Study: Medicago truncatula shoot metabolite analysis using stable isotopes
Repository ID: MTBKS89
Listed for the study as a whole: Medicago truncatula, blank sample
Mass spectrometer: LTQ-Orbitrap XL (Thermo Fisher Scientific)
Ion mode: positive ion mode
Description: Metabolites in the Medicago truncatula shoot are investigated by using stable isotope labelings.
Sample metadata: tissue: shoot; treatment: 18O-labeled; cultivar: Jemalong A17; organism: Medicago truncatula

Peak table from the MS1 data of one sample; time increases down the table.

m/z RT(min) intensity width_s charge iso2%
188.624 5.79 2.3e5 16 - -
188.633 5.79 2.3e5 19 - -
188.637 5.79 2.2e5 16 - -
188.641 5.79 2.0e5 16 - -
188.616 5.79 2.0e5 18 - -
188.627 5.79 1.9e5 22 - -
188.612 5.79 1.9e5 16 - -
1002.059 5.79 1.7e5 6 3 -
188.645 5.79 1.6e5 18 - -
188.649 5.79 1.5e5 16 - -
1124.966 5.79 1.3e5 6 - -
188.600 5.79 1.3e5 15 - -
577.000 5.79 1.1e5 15 - -
746.279 5.79 1.1e5 6 - -
132.705 5.79 1.0e5 8 - -
577.051 5.79 1.0e5 16 - -
970.069 5.81 7.1e5 6 3 -
749.311 5.81 7.0e5 6 3 -
133.049 5.81 6.7e5 9 - -
133.070 5.81 6.4e5 8 - -
133.071 5.81 6.2e5 6 - -
133.046 5.81 5.8e5 8 - -
1058.772 5.81 4.2e5 6 - -
974.372 5.81 4.1e5 9 1 -
265.120 5.81 3.6e5 9 - -
958.041 5.81 3.3e5 6 3 -
136.068 5.81 3.0e5 9 - -
914.024 5.81 2.8e5 8 3 -
826.322 5.81 2.7e5 6 3 -
463.195 5.81 2.6e5 8 - -
1040.399 5.81 2.5e5 9 - -
188.629 5.81 2.4e5 18 - -
577.174 5.81 2.4e5 11 - -
794.833 5.81 2.4e5 6 2 -
265.102 5.81 2.1e5 9 - -
137.069 5.81 2.1e5 9 - -
188.620 5.81 1.9e5 18 - -
1090.761 5.81 1.8e5 6 - -
416.142 5.81 1.8e5 8 - -
577.236 5.81 1.8e5 18 - -
188.608 5.81 1.7e5 18 - -
577.021 5.81 1.6e5 11 - -
946.683 5.81 1.6e5 8 - -
782.305 5.81 1.4e5 6 - -
188.604 5.81 1.3e5 19 - -
800.716 5.81 1.3e5 13 - -
577.269 5.81 1.3e5 15 - -
940.070 5.81 1.3e5 6 - -
188.653 5.81 1.2e5 16 - -
710.264 5.84 7.0e5 11 2 -
399.145 5.84 5.0e5 6 - -
842.317 5.84 4.8e5 9 2 -
908.345 5.84 4.8e5 8 2 -
578.712 5.84 4.2e5 9 2 -
870.006 5.84 3.8e5 6 3 -
435.115 5.84 3.7e5 12 - -
512.183 5.84 2.4e5 11 - -
781.970 5.84 2.4e5 6 - -
281.117 5.84 1.8e5 8 - -
277.139 5.84 1.5e5 6 - -
891.306 5.87 4.6e5 6 - -
150.076 5.87 4.6e5 9 - -
115.050 5.87 3.8e5 11 - -
776.793 5.87 3.7e5 5 - -
825.280 5.87 2.6e5 4 - -
164.092 5.87 2.3e5 6 - -
393.091 5.87 1.5e5 17 - -
536.230 5.87 1.4e5 6 - -
891.809 5.87 1.3e5 9 - -
363.092 5.89 5.3e5 8 - -
693.225 5.89 4.9e5 9 - -
725.176 5.89 4.0e5 7 - -
857.230 5.89 3.4e5 5 - -
676.188 5.89 2.4e5 4 - -
742.214 5.89 1.9e5 5 - -
651.245 5.89 1.7e5 5 - -
561.172 5.89 1.5e5 4 - -
989.284 5.89 1.2e5 5 - -
832.287 5.89 1.0e5 5 - -
279.083 5.89 1.0e5 10 - -
593.122 5.91 4.6e5 7 - -
148.074 5.91 3.2e5 7 - -
461.069 5.91 3.0e5 8 - -
634.207 5.91 2.5e5 5 - -
509.161 5.91 1.8e5 7 - -
700.234 5.91 1.7e5 5 - -
607.138 5.91 1.7e5 5 - -
411.184 5.91 1.5e5 7 - -
147.081 5.91 1.5e5 7 - -
871.246 5.91 1.4e5 4 - -
285.120 5.91 1.2e5 7 - -
533.093 5.91 1.1e5 11 - -
321.188 5.94 1.6e5 8 - -
169.059 5.94 1.5e5 7 - -
475.084 5.94 1.2e5 8 - -
101.071 5.94 1.2e5 8 - -
185.033 5.96 6.5e5 8 - -
379.112 5.96 4.7e5 13 - -
295.114 5.96 2.5e5 10 1 -
403.156 5.96 2.2e5 10 - -
